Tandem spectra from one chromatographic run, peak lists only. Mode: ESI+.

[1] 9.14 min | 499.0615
Masse 162.0461 Int. 264
Masse 224.1142 Int. 346
Masse 226.9494 Int. 1000
Masse 273.0484 Int. 245
Masse 293.9883 Int. 302
Masse 294.9329 Int. 302
Masse 343.2167 Int. 271
Masse 365.0291 Int. 271
Masse 370.2943 Int. 314
Masse 396.0401 Int. 271
Masse 463.2924 Int. 233
Masse 496.2906 Int. 289
Masse 496.3785 Int. 245
Masse 497.2573 Int. 226

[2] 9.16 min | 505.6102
Masse 112.1207 Int. 731
Masse 127.1479 Int. 556
Masse 128.1528 Int. 746
Masse 141.1673 Int. 635
Masse 155.1827 Int. 937
Masse 251.1888 Int. 731
Masse 255.2693 Int. 1000
Masse 259.7663 Int. 588
Masse 353.0439 Int. 715
Masse 416.2737 Int. 731
Masse 437.2238 Int. 572
Masse 441.3060 Int. 715
Masse 463.3526 Int. 635
Masse 503.3662 Int. 715

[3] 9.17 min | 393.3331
Masse 181.0295 Int. 590
Masse 243.9431 Int. 656
Masse 255.9385 Int. 508
Masse 255.9767 Int. 557
Masse 322.8660 Int. 213
Masse 324.0147 Int. 770
Masse 350.0592 Int. 770
Masse 352.8084 Int. 393
Masse 378.1970 Int. 410
Masse 390.1110 Int. 410
Masse 391.1669 Int. 1000

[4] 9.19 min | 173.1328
Masse 144.1305 Int. 1000
Masse 158.1186 Int. 500
Masse 171.1444 Int. 912

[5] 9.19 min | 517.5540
Masse 97.0221 Int. 331
Masse 194.9988 Int. 488
Masse 226.9542 Int. 417
Masse 233.1175 Int. 1000
Masse 234.1213 Int. 725
Masse 243.9420 Int. 402
Masse 270.9806 Int. 323
Masse 312.0386 Int. 331
Masse 314.9946 Int. 638
Masse 316.0062 Int. 646
Masse 348.8088 Int. 425
Masse 382.3078 Int. 480
Masse 515.3564 Int. 945
Masse 515.3931 Int. 449

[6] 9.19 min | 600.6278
Masse 175.1319 Int. 797
Masse 181.9057 Int. 666
Masse 303.1573 Int. 652
Masse 311.2167 Int. 724
Masse 317.1686 Int. 1000
Masse 388.2301 Int. 724
Masse 394.9197 Int. 753
Masse 395.3715 Int. 652
Masse 413.3712 Int. 638
Masse 427.0185 Int. 652
Masse 555.6255 Int. 695
Masse 593.6115 Int. 710
Masse 597.2530 Int. 782
Masse 597.3861 Int. 666

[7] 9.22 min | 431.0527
Masse 158.9613 Int. 249
Masse 225.7971 Int. 231
Masse 226.9495 Int. 1000
Masse 227.9481 Int. 218
Masse 261.1852 Int. 227
Masse 297.0973 Int. 178
Masse 305.1283 Int. 196
Masse 311.2992 Int. 209
Masse 312.2987 Int. 191
Masse 362.9240 Int. 333
Masse 363.9231 Int. 298
Masse 378.8156 Int. 200
Masse 428.3715 Int. 187
Masse 429.3292 Int. 538

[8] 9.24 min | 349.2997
Masse 236.8117 Int. 404
Masse 236.9158 Int. 617
Masse 277.7601 Int. 660
Masse 280.2062 Int. 936
Masse 283.9692 Int. 830
Masse 322.2114 Int. 979
Masse 346.6789 Int. 447
Masse 347.1577 Int. 1000
Masse 347.2979 Int. 702

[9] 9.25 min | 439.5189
Masse 147.1173 Int. 482
Masse 150.0131 Int. 418
Masse 151.1142 Int. 464
Masse 176.9400 Int. 373
Masse 177.0538 Int. 364
Masse 242.0020 Int. 327
Masse 261.2234 Int. 300
Masse 273.0640 Int. 345
Masse 427.2849 Int. 345
Masse 429.1048 Int. 418
Masse 437.2346 Int. 1000
Masse 437.2680 Int. 436
Masse 437.3506 Int. 355
Masse 439.5129 Int. 373

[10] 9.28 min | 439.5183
Masse 135.0037 Int. 284
Masse 197.9745 Int. 193
Masse 216.9247 Int. 233
Masse 270.9670 Int. 159
Masse 279.1044 Int. 176
Masse 297.3610 Int. 239
Masse 304.9645 Int. 216
Masse 322.7362 Int. 165
Masse 369.2753 Int. 182
Masse 371.1629 Int. 193
Masse 374.9252 Int. 182
Masse 393.3430 Int. 216
Masse 412.1618 Int. 199
Masse 437.2363 Int. 1000

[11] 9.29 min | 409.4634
Masse 131.9508 Int. 740
Masse 135.0046 Int. 900
Masse 175.9489 Int. 960
Masse 184.8856 Int. 780
Masse 203.0602 Int. 820
Masse 270.9720 Int. 860
Masse 299.9710 Int. 900
Masse 317.2087 Int. 1000
Masse 368.2933 Int. 820
Masse 371.1705 Int. 960
Masse 371.2855 Int. 660
Masse 391.9432 Int. 700
Masse 407.2000 Int. 640
Masse 407.3526 Int. 640

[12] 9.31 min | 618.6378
Masse 120.9820 Int. 694
Masse 200.0544 Int. 726
Masse 202.9807 Int. 694
Masse 226.9552 Int. 1000
Masse 265.9564 Int. 677
Masse 355.0569 Int. 709
Masse 396.4825 Int. 822
Masse 435.1936 Int. 951
Masse 558.4374 Int. 774
Masse 572.6424 Int. 822
Masse 599.7296 Int. 839
Masse 601.3240 Int. 903
Masse 615.3353 Int. 709
Masse 616.4315 Int. 871

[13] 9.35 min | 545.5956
Masse 95.0582 Int. 431
Masse 135.0052 Int. 651
Masse 169.1170 Int. 431
Masse 270.9762 Int. 1000
Masse 291.1961 Int. 431
Masse 293.2540 Int. 413
Masse 312.3260 Int. 404
Masse 327.2016 Int. 477
Masse 479.3771 Int. 725
Masse 481.2673 Int. 477
Masse 490.3260 Int. 495
Masse 542.2814 Int. 550
Masse 542.3370 Int. 422
Masse 543.3832 Int. 688

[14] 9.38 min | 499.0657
Masse 207.9408 Int. 318
Masse 226.9525 Int. 1000
Masse 227.9548 Int. 174
Masse 333.1208 Int. 229
Masse 345.2131 Int. 164
Masse 359.2538 Int. 169
Masse 362.9305 Int. 378
Masse 434.2357 Int. 234
Masse 457.3412 Int. 632
Masse 458.3511 Int. 194
Masse 496.3065 Int. 204
Masse 497.2364 Int. 184
Masse 497.2733 Int. 214
Masse 497.3203 Int. 249

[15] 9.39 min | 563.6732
Masse 111.1197 Int. 549
Masse 127.1465 Int. 426
Masse 142.0548 Int. 377
Masse 226.9506 Int. 680
Masse 255.2675 Int. 500
Masse 263.2342 Int. 394
Masse 280.2692 Int. 410
Masse 294.9309 Int. 402
Masse 313.3074 Int. 1000
Masse 332.0502 Int. 623
Masse 359.0275 Int. 549
Masse 362.9269 Int. 885
Masse 545.5029 Int. 394
Masse 561.4053 Int. 688

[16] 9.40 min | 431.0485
Masse 129.0889 Int. 115
Masse 158.9627 Int. 157
Masse 226.9516 Int. 1000
Masse 227.0784 Int. 144
Masse 227.9681 Int. 102
Masse 236.9830 Int. 141
Masse 258.0750 Int. 131
Masse 292.1584 Int. 97
Masse 294.9315 Int. 110
Masse 311.2831 Int. 110
Masse 362.9227 Int. 105
Masse 403.7505 Int. 102
Masse 429.1629 Int. 123
Masse 429.2388 Int. 178

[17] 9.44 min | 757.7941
Masse 148.9816 Int. 526
Masse 177.0565 Int. 455
Masse 226.9507 Int. 1000
Masse 270.9821 Int. 737
Masse 271.2161 Int. 536
Masse 345.1944 Int. 505
Masse 362.9212 Int. 475
Masse 531.3561 Int. 515
Masse 737.7888 Int. 445
Masse 755.0212 Int. 455
Masse 755.4770 Int. 697
Masse 755.5338 Int. 495
Masse 755.9614 Int. 485
Masse 755.9906 Int. 849

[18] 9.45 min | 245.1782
Masse 141.0936 Int. 679
Masse 146.9292 Int. 554
Masse 161.0164 Int. 1000
Masse 175.9542 Int. 840
Masse 205.1354 Int. 518
Masse 219.2285 Int. 196
Masse 220.1427 Int. 929
Masse 243.0433 Int. 768
Masse 243.0899 Int. 464
Masse 243.1116 Int. 714
Masse 243.1798 Int. 607

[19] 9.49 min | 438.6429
Masse 135.0035 Int. 978
Masse 242.2867 Int. 978
Masse 270.9765 Int. 289
Masse 272.3014 Int. 845
Masse 284.8106 Int. 1000
Masse 301.2091 Int. 1000
Masse 355.0602 Int. 689
Masse 371.1608 Int. 934
Masse 374.2354 Int. 289
Masse 383.3631 Int. 578
Masse 407.1955 Int. 356
Masse 436.8260 Int. 889

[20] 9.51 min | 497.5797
Masse 196.9650 Int. 230
Masse 226.9516 Int. 1000
Masse 275.1984 Int. 217
Masse 294.9327 Int. 318
Masse 294.9878 Int. 281
Masse 336.8131 Int. 263
Masse 362.9286 Int. 207
Masse 370.1054 Int. 226
Masse 430.9079 Int. 286
Masse 463.7749 Int. 235
Masse 465.7310 Int. 230
Masse 495.2957 Int. 304
Masse 495.3851 Int. 378
Masse 495.8982 Int. 309

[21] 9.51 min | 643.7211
Masse 232.9037 Int. 625
Masse 265.9592 Int. 254
Masse 303.9957 Int. 270
Masse 309.9396 Int. 286
Masse 312.9349 Int. 312
Masse 323.1974 Int. 360
Masse 626.1275 Int. 312
Masse 640.1109 Int. 259
Masse 640.4738 Int. 651
Masse 640.9437 Int. 1000
Masse 640.9872 Int. 482
Masse 641.3214 Int. 339
Masse 641.4941 Int. 545
Masse 641.9836 Int. 254

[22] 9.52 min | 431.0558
Masse 129.9879 Int. 131
Masse 158.9640 Int. 197
Masse 198.1872 Int. 141
Masse 226.8054 Int. 179
Masse 226.9500 Int. 1000
Masse 282.9637 Int. 128
Masse 294.9403 Int. 121
Masse 295.0835 Int. 162
Masse 296.9904 Int. 148
Masse 362.9243 Int. 252
Masse 423.8328 Int. 124
Masse 428.7298 Int. 138
Masse 428.8575 Int. 121
Masse 429.3188 Int. 152

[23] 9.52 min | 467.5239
Masse 197.9772 Int. 729
Masse 211.9248 Int. 383
Masse 216.0288 Int. 420
Masse 270.9769 Int. 691
Masse 285.1233 Int. 543
Masse 299.1095 Int. 457
Masse 310.8687 Int. 481
Masse 358.1455 Int. 420
Masse 382.9896 Int. 395
Masse 385.1772 Int. 395
Masse 429.2573 Int. 469
Masse 464.3150 Int. 1000
Masse 465.1815 Int. 407
Masse 465.3209 Int. 741

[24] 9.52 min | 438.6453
Masse 164.0273 Int. 815
Masse 184.2071 Int. 631
Masse 209.0323 Int. 738
Masse 214.2630 Int. 523
Masse 220.8902 Int. 877
Masse 226.9523 Int. 661
Masse 240.2686 Int. 615
Masse 243.2883 Int. 523
Masse 270.3188 Int. 600
Masse 298.3465 Int. 538
Masse 371.1933 Int. 661
Masse 393.8520 Int. 769
Masse 415.2172 Int. 1000
Masse 436.8306 Int. 523

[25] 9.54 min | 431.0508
Masse 102.1266 Int. 117
Masse 158.9615 Int. 109
Masse 201.1371 Int. 150
Masse 226.9514 Int. 1000
Masse 227.9635 Int. 123
Masse 228.9566 Int. 114
Masse 294.9521 Int. 173
Masse 361.1122 Int. 128
Masse 362.8916 Int. 170
Masse 363.9879 Int. 103
Masse 396.9312 Int. 103
Masse 415.2426 Int. 100
Masse 428.3107 Int. 139
Masse 429.3073 Int. 187

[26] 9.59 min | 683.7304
Masse 123.1146 Int. 784
Masse 134.9993 Int. 1000
Masse 213.1059 Int. 677
Masse 214.9661 Int. 816
Masse 242.2875 Int. 754
Masse 331.1739 Int. 692
Masse 354.9377 Int. 984
Masse 423.9322 Int. 692
Masse 425.2483 Int. 692
Masse 479.4135 Int. 754
Masse 594.4265 Int. 707
Masse 637.3868 Int. 1000
Masse 680.3504 Int. 692
Masse 681.4200 Int. 769

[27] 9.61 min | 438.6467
Masse 185.8851 Int. 417
Masse 209.2340 Int. 560
Masse 214.2604 Int. 512
Masse 240.0284 Int. 405
Masse 242.2830 Int. 1000
Masse 246.0119 Int. 476
Masse 270.9771 Int. 476
Masse 313.3403 Int. 655
Masse 332.3151 Int. 584
Masse 342.4239 Int. 464
Masse 357.1374 Int. 440
Masse 367.2252 Int. 429
Masse 369.1762 Int. 476
Masse 371.1631 Int. 524

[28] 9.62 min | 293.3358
Masse 90.0378 Int. 181
Masse 140.1074 Int. 96
Masse 142.1217 Int. 192
Masse 143.8869 Int. 107
Masse 149.0011 Int. 196
Masse 158.9638 Int. 144
Masse 160.1310 Int. 1000
Masse 161.1365 Int. 314
Masse 206.1685 Int. 129
Masse 223.0219 Int. 122
Masse 224.1227 Int. 107
Masse 226.9521 Int. 528
Masse 273.2052 Int. 107
Masse 291.1560 Int. 151

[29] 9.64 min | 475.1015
Masse 135.0036 Int. 662
Masse 200.9563 Int. 195
Masse 207.9551 Int. 181
Masse 209.0067 Int. 233
Masse 226.9496 Int. 305
Masse 270.0313 Int. 176
Masse 270.9749 Int. 1000
Masse 271.9811 Int. 186
Masse 338.9680 Int. 448
Masse 406.3295 Int. 176
Masse 406.9503 Int. 362
Masse 413.8282 Int. 233
Masse 451.3558 Int. 209
Masse 473.3463 Int. 471

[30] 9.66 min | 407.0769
Masse 134.0300 Int. 93
Masse 135.0017 Int. 375
Masse 136.0114 Int. 136
Masse 202.9924 Int. 93
Masse 270.0118 Int. 161
Masse 270.9760 Int. 1000
Masse 313.1186 Int. 173
Masse 323.1121 Int. 115
Masse 327.1232 Int. 139
Masse 333.2081 Int. 127
Masse 342.9876 Int. 155
Masse 405.0953 Int. 121
Masse 405.1726 Int. 294
Masse 405.3036 Int. 121

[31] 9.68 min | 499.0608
Masse 135.0015 Int. 279
Masse 158.9619 Int. 275
Masse 184.8913 Int. 196
Masse 226.9504 Int. 921
Masse 227.9550 Int. 304
Masse 239.1692 Int. 188
Masse 289.0853 Int. 183
Masse 294.9380 Int. 504
Masse 333.1464 Int. 229
Masse 362.9237 Int. 1000
Masse 430.9185 Int. 562
Masse 458.9537 Int. 333
Masse 495.8813 Int. 204
Masse 496.2999 Int. 213

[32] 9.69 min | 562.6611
Masse 154.8107 Int. 712
Masse 202.9924 Int. 625
Masse 269.0383 Int. 588
Masse 338.9643 Int. 538
Masse 357.1414 Int. 550
Masse 359.1598 Int. 575
Masse 362.9254 Int. 1000
Masse 406.9477 Int. 500
Masse 430.9144 Int. 612
Masse 491.9191 Int. 500
Masse 498.9026 Int. 800
Masse 530.8752 Int. 575
Masse 560.5201 Int. 563
Masse 560.5751 Int. 800

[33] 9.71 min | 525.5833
Masse 226.9466 Int. 695
Masse 235.1122 Int. 797
Masse 256.9608 Int. 1000
Masse 261.1111 Int. 746
Masse 323.1513 Int. 729
Masse 370.0217 Int. 746
Masse 388.8966 Int. 661
Masse 397.7558 Int. 746
Masse 400.1722 Int. 797
Masse 451.3672 Int. 831
Masse 487.3399 Int. 678
Masse 505.9187 Int. 780
Masse 522.5958 Int. 729
Masse 523.6196 Int. 729

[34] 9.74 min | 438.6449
Masse 173.0760 Int. 595
Masse 187.2200 Int. 595
Masse 194.9903 Int. 595
Masse 219.1227 Int. 568
Masse 232.8903 Int. 730
Masse 274.0616 Int. 540
Masse 279.9996 Int. 554
Masse 309.9962 Int. 513
Masse 366.1470 Int. 622
Masse 369.8916 Int. 486
Masse 387.0546 Int. 608
Masse 435.1569 Int. 500
Masse 436.2326 Int. 1000
Masse 436.7273 Int. 527

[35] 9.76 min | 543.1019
Masse 135.0007 Int. 424
Masse 143.8726 Int. 176
Masse 155.0637 Int. 168
Masse 226.9527 Int. 172
Masse 243.9404 Int. 180
Masse 255.0951 Int. 176
Masse 269.0057 Int. 172
Masse 270.9767 Int. 1000
Masse 341.0042 Int. 180
Masse 406.9569 Int. 164
Masse 507.2849 Int. 228
Masse 534.0111 Int. 180
Masse 541.3354 Int. 224
Masse 541.3825 Int. 176

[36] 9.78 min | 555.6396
Masse 112.0466 Int. 575
Masse 134.1058 Int. 575
Masse 134.9991 Int. 625
Masse 150.0131 Int. 550
Masse 199.1577 Int. 700
Masse 200.9617 Int. 675
Masse 216.7636 Int. 700
Masse 226.9516 Int. 1000
Masse 265.9626 Int. 575
Masse 270.9712 Int. 638
Masse 325.1715 Int. 512
Masse 362.1938 Int. 575
Masse 467.1493 Int. 538
Masse 553.4003 Int. 750

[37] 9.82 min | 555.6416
Masse 128.9578 Int. 698
Masse 150.0157 Int. 773
Masse 218.9606 Int. 849
Masse 226.9495 Int. 773
Masse 270.9803 Int. 849
Masse 311.0234 Int. 830
Masse 314.1438 Int. 736
Masse 430.9084 Int. 717
Masse 442.9030 Int. 698
Masse 542.9314 Int. 773
Masse 552.3613 Int. 811
Masse 552.5103 Int. 679
Masse 552.8331 Int. 1000
Masse 553.5538 Int. 679

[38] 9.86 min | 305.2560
Masse 167.0405 Int. 1000
Masse 197.9605 Int. 834
Masse 220.0099 Int. 667
Masse 287.1058 Int. 222
Masse 303.0993 Int. 519
Masse 303.1396 Int. 815
Masse 303.2331 Int. 315
Masse 305.2531 Int. 241

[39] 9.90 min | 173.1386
Masse 134.0917 Int. 922
Masse 135.0011 Int. 1000
Masse 156.0779 Int. 500
Masse 156.1624 Int. 109

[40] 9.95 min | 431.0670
Masse 158.9642 Int. 245
Masse 218.8655 Int. 135
Masse 225.1059 Int. 110
Masse 226.9502 Int. 1000
Masse 227.2485 Int. 105
Masse 228.9615 Int. 130
Masse 294.9383 Int. 201
Masse 297.3188 Int. 143
Masse 305.0504 Int. 143
Masse 362.9222 Int. 518
Masse 399.6930 Int. 132
Masse 428.3043 Int. 127
Masse 429.2393 Int. 157
Masse 429.3074 Int. 295

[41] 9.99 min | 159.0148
Masse 106.0644 Int. 246
Masse 107.0688 Int. 312
Masse 121.0999 Int. 312
Masse 131.0559 Int. 254
Masse 134.0800 Int. 344
Masse 135.9806 Int. 180
Masse 145.0773 Int. 336
Masse 146.0828 Int. 1000
Masse 147.0999 Int. 361

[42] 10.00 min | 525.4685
Masse 215.0554 Int. 907
Masse 226.9516 Int. 815
Masse 243.1387 Int. 611
Masse 265.9585 Int. 759
Masse 270.3082 Int. 555
Masse 298.3628 Int. 648
Masse 323.0319 Int. 666
Masse 324.0842 Int. 574
Masse 390.3953 Int. 500
Masse 397.0203 Int. 722
Masse 454.3943 Int. 796
Masse 493.8871 Int. 648
Masse 506.4941 Int. 944
Masse 523.6174 Int. 1000

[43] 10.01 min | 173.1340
Masse 85.9482 Int. 590
Masse 144.0870 Int. 1000
Masse 168.1891 Int. 164

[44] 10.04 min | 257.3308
Masse 97.9920 Int. 712
Masse 106.0479 Int. 814
Masse 123.1138 Int. 847
Masse 125.0911 Int. 678
Masse 159.1376 Int. 610
Masse 159.9847 Int. 932
Masse 179.8627 Int. 678
Masse 196.0020 Int. 627
Masse 208.9970 Int. 695
Masse 214.9093 Int. 695
Masse 215.0786 Int. 1000
Masse 215.1982 Int. 661
Masse 221.1467 Int. 745
Masse 235.9110 Int. 661

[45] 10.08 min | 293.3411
Masse 146.9455 Int. 385
Masse 158.9595 Int. 577
Masse 160.1328 Int. 914
Masse 165.0579 Int. 519
Masse 172.9731 Int. 346
Masse 221.8457 Int. 356
Masse 224.8401 Int. 48
Masse 226.9469 Int. 933
Masse 253.1526 Int. 346
Masse 273.2176 Int. 1000
Masse 291.1173 Int. 414
Masse 291.1988 Int. 577

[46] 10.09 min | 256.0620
Masse 120.0031 Int. 1000
Masse 150.0077 Int. 891
Masse 150.1320 Int. 804
Masse 169.0725 Int. 826
Masse 187.0639 Int. 848
Masse 196.0996 Int. 848
Masse 213.0088 Int. 739

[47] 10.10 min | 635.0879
Masse 150.0174 Int. 203
Masse 226.9500 Int. 1000
Masse 283.2036 Int. 228
Masse 362.9226 Int. 342
Masse 430.9143 Int. 495
Masse 498.9051 Int. 431
Masse 498.9495 Int. 238
Masse 499.8744 Int. 228
Masse 502.9889 Int. 213
Masse 566.8772 Int. 218
Masse 611.7153 Int. 208
Masse 632.4142 Int. 233
Masse 633.4072 Int. 327
Masse 633.4555 Int. 233

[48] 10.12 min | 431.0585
Masse 92.9799 Int. 87
Masse 120.0160 Int. 111
Masse 150.0123 Int. 102
Masse 158.9610 Int. 232
Masse 161.0155 Int. 85
Masse 225.0428 Int. 94
Masse 226.9498 Int. 1000
Masse 227.9531 Int. 90
Masse 252.8800 Int. 109
Masse 268.0583 Int. 81
Masse 294.9727 Int. 83
Masse 311.2918 Int. 100
Masse 314.3642 Int. 90
Masse 362.9227 Int. 85

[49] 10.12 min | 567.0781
Masse 120.0011 Int. 278
Masse 158.9652 Int. 296
Masse 226.9496 Int. 1000
Masse 255.9777 Int. 253
Masse 294.9842 Int. 395
Masse 356.0419 Int. 241
Masse 362.9250 Int. 642
Masse 363.9344 Int. 296
Masse 364.9302 Int. 296
Masse 391.9609 Int. 284
Masse 430.9161 Int. 784
Masse 432.9322 Int. 241
Masse 471.1335 Int. 259
Masse 530.3355 Int. 302

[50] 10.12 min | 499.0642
Masse 151.9487 Int. 134
Masse 158.9668 Int. 277
Masse 200.9099 Int. 137
Masse 226.9502 Int. 1000
Masse 255.9841 Int. 121
Masse 292.9156 Int. 111
Masse 294.9420 Int. 137
Masse 296.9719 Int. 127
Masse 335.0208 Int. 143
Masse 362.9231 Int. 146
Masse 495.8914 Int. 207
Masse 496.2636 Int. 140
Masse 496.3946 Int. 143
Masse 497.3325 Int. 134

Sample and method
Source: Homo sapiens
MS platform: maXis
Sample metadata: material: skin swab; method: electrospray ionization (positive), C18 reverse phase, maXis Impact; extract: ethanol-water (1:1); clinical group: healthy
Project: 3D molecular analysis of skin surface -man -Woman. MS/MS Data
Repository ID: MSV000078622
